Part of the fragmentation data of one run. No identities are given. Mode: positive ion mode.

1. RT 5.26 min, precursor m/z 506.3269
377.1772 100
376.1745 70
433.2391 46
432.2375 17
375.1712 12
489.3002 9
320.1141 7
469.9250 5
112.1441 5
160.9852 5

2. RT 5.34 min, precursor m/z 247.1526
229.1025 100
189.1107 46
130.9760 38
112.9589 36
149.1084 32
205.1743 29
219.2034 28
230.1446 26
135.0515 19
151.0631 13

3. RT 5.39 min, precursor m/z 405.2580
360.1565 100
304.2245 84
387.1828 77
388.2771 65
327.1625 53
345.2091 24
347.1277 15
291.1876 14
361.2937 13
362.1508 11

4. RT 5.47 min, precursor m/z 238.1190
156.1380 100
238.1199 54
180.0780 19
98.0959 14

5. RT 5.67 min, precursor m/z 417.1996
399.1460 100
359.2189 36
400.1604 30
357.2262 24
409.4278 21
332.2709 17
381.2035 17
342.2376 16
358.1352 15
373.2011 15

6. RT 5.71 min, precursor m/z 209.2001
191.0815 100
148.9689 37
123.0216 33
151.0551 14
173.0304 13
163.1021 12
135.0082 10
113.0485 9
167.0464 9
165.0684 6

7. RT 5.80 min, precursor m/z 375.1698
319.1086 100
263.0463 66
375.1715 41

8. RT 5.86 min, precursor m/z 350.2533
332.2769 100
292.1765 63
333.1946 28
224.1704 19
220.1739 17
194.0254 12
210.0965 10
290.2912 9
272.1727 9
222.2016 9

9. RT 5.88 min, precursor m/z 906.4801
743.5001 100
725.5420 20
689.4833 14
742.7136 10
888.4891 9
671.5153 7
819.7299 7
707.5275 7
653.5757 6
889.5311 5

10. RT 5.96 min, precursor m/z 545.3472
527.2073 100
528.0213 71
429.3284 48
411.3351 46
487.3953 44
471.4055 38
501.2307 34
353.2830 30
510.1525 27
311.3385 26

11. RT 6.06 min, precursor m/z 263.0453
245.1313 100
148.9843 29
235.1678 19
217.1679 12
189.0316 11
205.0817 9
123.0783 8
203.1049 8
165.0653 7
244.2738 7

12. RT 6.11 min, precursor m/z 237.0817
219.0989 100
195.0098 81
114.9917 13
179.0842 10
176.9896 5
191.0838 4
220.0543 4
201.2238 4
163.0921 3
123.0692 3

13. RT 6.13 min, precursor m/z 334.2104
334.2121 100
316.2071 14
316.1770 13
259.1182 9
260.1246 8
260.1354 8
315.1807 7
251.1385 7
250.1534 7
292.2010 5

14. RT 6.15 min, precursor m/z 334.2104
316.3221 100
250.2613 14
251.1675 9
317.3704 9
302.1553 5
276.2707 4
177.0355 4
260.2726 4
169.2080 4
219.2155 4

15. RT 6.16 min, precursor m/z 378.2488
360.2271 100
292.2010 42
332.2324 4
322.1169 3
277.1544 3

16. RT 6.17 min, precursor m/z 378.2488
292.1790 100
360.2548 77
361.1908 16
322.1782 5
342.1133 4
321.2506 4
335.2989 4
343.1620 3
262.0901 2

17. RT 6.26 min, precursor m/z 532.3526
375.1711 100
431.2332 63
487.2958 17
319.1084 5
532.3500 2

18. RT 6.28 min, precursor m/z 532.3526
487.3394 100
431.2632 26
514.2222 2
515.3499 2

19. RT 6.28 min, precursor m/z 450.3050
392.2722 100
308.2150 71
307.2120 42
374.2620 37
292.2006 34
290.2050 29
391.2698 14
289.2016 13
373.2609 10
394.0759 5

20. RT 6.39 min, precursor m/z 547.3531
156.1373 100
431.2321 70
461.4158 58
442.2227 54
92.9006 53
325.0364 53
414.8369 49
181.8137 48

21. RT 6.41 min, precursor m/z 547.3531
487.3311 100
529.3359 54
502.7934 17
488.8037 16
471.2202 14
530.3561 12
311.3364 10
531.3174 10
376.3311 9
503.9967 8

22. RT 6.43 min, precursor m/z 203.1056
74.0292 100
155.0098 62
185.0301 40
175.0605 23
157.0759 15
140.0529 15
112.9830 12
112.0466 11
161.1124 10
161.9555 10

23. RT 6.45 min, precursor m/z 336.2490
318.2205 100
252.2408 27
319.3125 18
308.2987 11
278.2514 10
290.2021 8
277.1565 5
304.2469 4
294.1946 4
276.1297 4

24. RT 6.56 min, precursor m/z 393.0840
393.0856 100
337.0231 64
376.2587 33
293.2048 8
292.2013 2
163.0153 2
239.0465 2

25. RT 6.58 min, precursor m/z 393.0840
376.3166 100
337.0641 79
292.2238 16
293.2235 14

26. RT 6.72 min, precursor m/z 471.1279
471.1292 100
128.9539 11
195.0363 10
332.0953 6
267.3232 6
390.9000 6
126.9947 6
420.3337 6
190.7730 5
420.3689 5

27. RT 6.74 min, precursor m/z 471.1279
453.2377 100
415.2513 36
413.4699 30
454.3461 25
195.0395 12
411.0149 11
424.7428 9
435.4200 8
426.3881 8
427.2018 7

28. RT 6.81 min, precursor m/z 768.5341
465.2342 100
670.4755 81
485.2005 63
723.4407 25
463.2274 22
499.5034 22
614.7783 20
166.0882 19
285.7552 19
475.9891 17

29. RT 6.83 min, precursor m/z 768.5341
670.5736 100
465.3852 95
485.3108 78
751.5493 66
487.3953 62
750.5675 34
683.4522 26
583.5348 25
627.6060 24
503.2829 24

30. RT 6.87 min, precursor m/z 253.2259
235.1137 100
225.1230 37
217.1028 20
211.0723 14
193.0197 11
195.0721 11
207.1871 9
236.1783 9
197.1253 8
123.0920 6

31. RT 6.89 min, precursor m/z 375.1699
293.1870 100
358.2548 73
302.1706 52
209.0596 12
292.2132 7
275.1568 3

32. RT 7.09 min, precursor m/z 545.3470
376.2748 100
527.4554 75
528.4071 71
170.1193 57
485.3528 48
509.8344 45
429.2758 32
369.3380 29
353.2306 27
445.3557 25

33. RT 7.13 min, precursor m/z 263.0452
149.0274 100
245.1782 98
235.1574 65
189.0745 51
217.0784 26
177.0837 17
113.0072 16
230.2385 12
201.0957 11
203.1563 9

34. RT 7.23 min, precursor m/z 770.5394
394.2026 100
753.5510 66
395.1725 62
752.6383 42
718.2177 28
563.6045 23
713.0450 23
739.0865 20
531.5320 17
727.3492 16

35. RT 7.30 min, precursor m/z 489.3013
433.2720 100
432.3171 27
377.2081 13
376.1893 9
431.3575 4
471.2049 2

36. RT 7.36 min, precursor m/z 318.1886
113.0593 100
263.0465 34
301.2156 28
139.0769 16
269.0949 11
206.1433 11
283.6909 10

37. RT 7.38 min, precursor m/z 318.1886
263.0699 100
301.1678 55
300.3681 12
112.9954 11
241.2198 3
283.2754 3

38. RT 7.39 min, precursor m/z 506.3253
433.2396 100
377.1769 62
489.3017 61
376.1739 37
432.2360 29
375.1713 8
195.0349 4
130.1583 4
141.1445 3
91.0765 3

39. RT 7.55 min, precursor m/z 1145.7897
1127.4730 100
1061.0028 98
1128.2650 94
1087.8593 87
822.0676 72
563.1100 63
911.8522 52
1110.3008 40
831.2311 36
835.8386 35

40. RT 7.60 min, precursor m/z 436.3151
377.4060 100
419.2368 62
418.2827 46
378.2820 30
376.2483 19
391.4503 14
428.1526 11
401.2161 9
405.3853 7
427.1241 7

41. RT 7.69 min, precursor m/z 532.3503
487.3370 100
431.2622 25
486.4468 4
377.3470 2

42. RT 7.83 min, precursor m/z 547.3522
487.3168 100
376.3277 53
529.4008 37
171.1391 34
172.2056 27
488.3823 16
489.6572 15
530.3383 15
512.3892 9
503.1562 7

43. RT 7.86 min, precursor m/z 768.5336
670.6170 100
393.3563 90
376.3015 77
751.5442 76
755.9998 59
465.2609 40
184.0623 37
485.3331 36
487.3744 31
463.3173 25

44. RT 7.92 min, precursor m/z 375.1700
293.1792 100
319.1123 79
358.2419 72
302.1716 50
209.0459 14
292.2093 7
275.2755 3
263.0311 3

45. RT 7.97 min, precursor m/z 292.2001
275.2089 100
274.2337 50
209.0866 44
257.1996 23
210.1147 14
170.0200 11
163.0973 7
239.2982 7
194.2050 7
215.2122 6

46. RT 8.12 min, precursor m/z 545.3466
376.3936 100
170.1308 52
357.2439 23
527.4510 17
528.6158 17
487.3077 16
457.2814 16
535.5301 14
171.1129 13
485.3570 13

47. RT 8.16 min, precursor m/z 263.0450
245.1343 100
141.0070 30
230.0738 21
148.9608 18
203.1481 8
231.1004 6
217.1906 6
235.1656 6
244.1078 5
205.1517 5

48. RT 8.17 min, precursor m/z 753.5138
377.2614 100
376.2581 56
378.2641 52
531.2636 4
295.1570 3
429.6836 3
707.4747 3
577.7188 3
265.9879 3
510.5891 3

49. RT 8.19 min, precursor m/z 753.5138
377.2512 100
376.2348 60
378.2298 59

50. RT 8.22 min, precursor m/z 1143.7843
1126.4747 100
885.4542 49
1058.4437 38
634.6637 33
531.4073 33
1062.1675 28
1077.6879 25
1100.2900 23
1059.5511 22
1061.5275 14

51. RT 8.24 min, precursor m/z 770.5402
753.5122 100
713.4151 58
727.1507 56
394.3070 55
685.4429 54
465.2354 53
485.3139 50
740.8317 40
752.8115 38
734.3857 36

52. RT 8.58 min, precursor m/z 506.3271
377.1768 100
376.1747 69
433.2395 56
432.2368 18
489.3015 13
375.1716 10
195.0354 8
321.1148 7
320.1119 6
116.9685 2

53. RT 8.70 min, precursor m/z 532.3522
487.3358 100
431.2812 27
430.6518 2

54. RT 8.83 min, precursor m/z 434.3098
376.2580 100
434.3121 44
244.9958 26
416.2899 21
350.2395 21
164.9194 15
183.0458 11
128.9527 11
408.9724 9
415.8445 9

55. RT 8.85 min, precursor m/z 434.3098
416.2653 100
376.2684 50
434.3152 41
378.1678 40
417.2805 25
377.2039 12
321.0166 8
323.0180 7
374.0701 6
164.9133 6

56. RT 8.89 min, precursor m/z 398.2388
380.3896 100
381.4224 29
338.3404 19
379.7850 17
279.1633 16
370.3423 14
340.2882 13
353.3053 10
356.4329 10
326.3726 9

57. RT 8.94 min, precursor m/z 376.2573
320.1408 100
319.1316 82
293.1923 40
358.2888 32
302.2034 21
263.0251 5
209.1107 4
292.3075 4
264.1214 3
359.3441 2

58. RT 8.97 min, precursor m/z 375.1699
319.1084 100
375.1712 67
263.0461 37

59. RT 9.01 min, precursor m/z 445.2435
429.1053 100
427.3564 22
436.8253 18
428.3994 17
340.9626 12
389.2208 8
385.1733 8
409.2857 7
371.3013 6
360.0685 6

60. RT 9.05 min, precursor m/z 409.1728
391.4048 100
392.3096 67
390.3279 39
349.1989 29
327.2561 25
394.3515 23
363.3281 20
351.2612 20
336.2734 17
352.8427 16

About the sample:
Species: Homo sapiens
Mass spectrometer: LTQ Orbitrap Velos
Method: lipidomics, positive mode
Treatment: MERS-CoV delta16 mutant infection
Material: Calu-3 2B4 cells
Time: 3 hours
Dataset: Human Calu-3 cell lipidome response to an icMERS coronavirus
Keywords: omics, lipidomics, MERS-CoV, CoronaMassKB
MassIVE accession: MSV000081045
